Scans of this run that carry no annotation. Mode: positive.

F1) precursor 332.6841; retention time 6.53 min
81.0681 = 19
101.0626 = 13
123.1164 = 13
136.0511 = 17
159.1133 = 14
167.0308 = 13
167.1044 = 13
201.1573 = 34
218.1520 = 44
227.1527 = 56
231.1379 = 31
239.1366 = 19
240.1450 = 41
242.1131 = 13
247.1678 = 22
249.1459 = 41
258.1805 = 13
262.1360 = 66
271.0864 = 14
271.1420 = 100
273.1413 = 17
279.1425 = 15
280.1491 = 82
283.0937 = 13
312.1740 = 17
314.2181 = 18
321.1733 = 30
321.6763 = 33

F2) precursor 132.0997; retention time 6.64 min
86.0950 = 100
103.0941 = 7
112.0276 = 9
122.0156 = 13
132.1008 = 70

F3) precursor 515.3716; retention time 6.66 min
124.9992 = 10
133.0982 = 4
135.1169 = 6
145.0986 = 6
149.1290 = 6
184.0708 = 100
185.0744 = 11
215.1772 = 4
229.1490 = 5
419.3268 = 7
437.3363 = 14
467.3554 = 5
479.3434 = 5
497.3634 = 14
513.2903 = 5
515.3690 = 15

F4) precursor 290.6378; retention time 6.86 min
81.0695 = 64
109.0638 = 55
131.0739 = 68
139.0249 = 80
151.1134 = 93
162.0080 = 68
175.0216 = 89
177.0869 = 75
179.1418 = 100
180.9550 = 64
182.9686 = 57
189.1025 = 61
198.9627 = 61
199.0224 = 93
199.9692 = 68
216.9770 = 64
223.0647 = 75
223.2041 = 57
233.0810 = 70
237.1471 = 86
243.9559 = 61
244.9416 = 59
252.0644 = 84
253.0767 = 61
254.1262 = 70
254.9995 = 57
268.0930 = 59
271.1648 = 57

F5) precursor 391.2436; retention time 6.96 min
90.0531 = 1
95.0819 = 2
97.0624 = 1
132.0539 = 1
132.0888 = 1
133.0611 = 1
138.1028 = 1
149.1339 = 1
152.0677 = 1
171.1113 = 1
181.0113 = 1
184.0725 = 1
189.9287 = 1
214.1056 = 1
233.2276 = 2
237.1247 = 1
261.1132 = 1
271.0199 = 1
282.2472 = 1
329.1765 = 1
333.1444 = 1
334.2450 = 1
354.2683 = 2
373.2384 = 1
375.1077 = 1
389.1955 = 2
389.2443 = 2
391.2422 = 100

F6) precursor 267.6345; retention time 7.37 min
84.9611 = 16
93.9989 = 16
95.0842 = 17
98.9769 = 21
104.1034 = 15
116.9895 = 20
121.1108 = 19
123.1173 = 14
136.0601 = 19
138.9347 = 16
140.9519 = 16
155.0420 = 28
181.0308 = 21
184.0690 = 93
187.1092 = 15
199.9816 = 31
204.1098 = 23
205.1904 = 16
211.1085 = 28
211.9377 = 18
213.9365 = 22
228.8736 = 17
240.0941 = 100
240.1296 = 21
245.0739 = 24
249.1068 = 16
256.1363 = 23
266.1259 = 22

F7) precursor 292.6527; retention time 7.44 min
104.1055 = 20
107.0155 = 28
118.9202 = 28
121.1027 = 20
125.0005 = 100
148.9897 = 24
149.0165 = 22
155.1029 = 20
160.9532 = 21
167.0394 = 24
172.9465 = 26
173.0598 = 23
181.0268 = 38
182.9353 = 22
183.1129 = 28
184.0704 = 60
192.9510 = 36
208.0111 = 20
209.0616 = 20
213.9595 = 21
216.9767 = 42
227.0999 = 26
240.0970 = 78
260.0990 = 38
262.1355 = 35
276.1983 = 25
288.0280 = 21

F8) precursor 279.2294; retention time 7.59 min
81.0699 = 9
86.0954 = 8
95.0849 = 16
96.0787 = 7
99.0676 = 8
109.0607 = 9
111.1170 = 12
118.9198 = 7
119.0818 = 8
123.1179 = 22
124.9969 = 7
125.0942 = 9
136.9288 = 10
138.1355 = 7
147.0302 = 11
153.0232 = 9
156.0350 = 8
162.9446 = 8
172.9515 = 6
178.1397 = 9
192.1408 = 7
209.1523 = 14
223.1713 = 13
227.1473 = 8
241.1074 = 11
259.1448 = 7
260.1064 = 8
279.2304 = 100

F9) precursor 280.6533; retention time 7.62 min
81.0711 = 24
85.0921 = 17
87.1002 = 20
112.9891 = 17
118.9182 = 55
122.0810 = 17
123.1133 = 36
124.9986 = 47
130.0245 = 17
132.0818 = 20
135.1142 = 23
135.9079 = 22
149.1008 = 21
149.1389 = 20
150.0389 = 23
154.9410 = 26
162.9447 = 31
166.0594 = 21
181.0165 = 27
184.0724 = 79
194.9863 = 19
196.9819 = 24
225.1443 = 23
233.1071 = 18
233.9551 = 29
240.0984 = 100
263.2282 = 24
272.1531 = 17

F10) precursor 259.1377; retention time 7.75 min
104.1022 = 9
112.9907 = 15
118.9158 = 35
135.1249 = 5
136.9298 = 86
154.9401 = 100
155.9479 = 11
162.9461 = 13
172.9477 = 51
184.0740 = 10
190.9606 = 18
192.9530 = 18
210.9786 = 7
212.1017 = 8
225.2211 = 7
228.9750 = 9
230.9686 = 12
231.9770 = 15
248.1322 = 53
251.1521 = 16
257.0962 = 10
257.1357 = 24

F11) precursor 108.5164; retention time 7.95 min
87.0035 = 100
96.0104 = 84

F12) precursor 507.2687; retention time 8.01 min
104.1056 = 56
124.9969 = 9
166.0594 = 5
176.9908 = 9
184.0708 = 100
185.0729 = 5
194.9988 = 14
313.2727 = 15
314.2715 = 4
327.2831 = 6
331.2776 = 5
339.2864 = 13
365.2978 = 4
415.2201 = 5
507.2676 = 87

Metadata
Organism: Mus musculus
Mass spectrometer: maXis
Preparation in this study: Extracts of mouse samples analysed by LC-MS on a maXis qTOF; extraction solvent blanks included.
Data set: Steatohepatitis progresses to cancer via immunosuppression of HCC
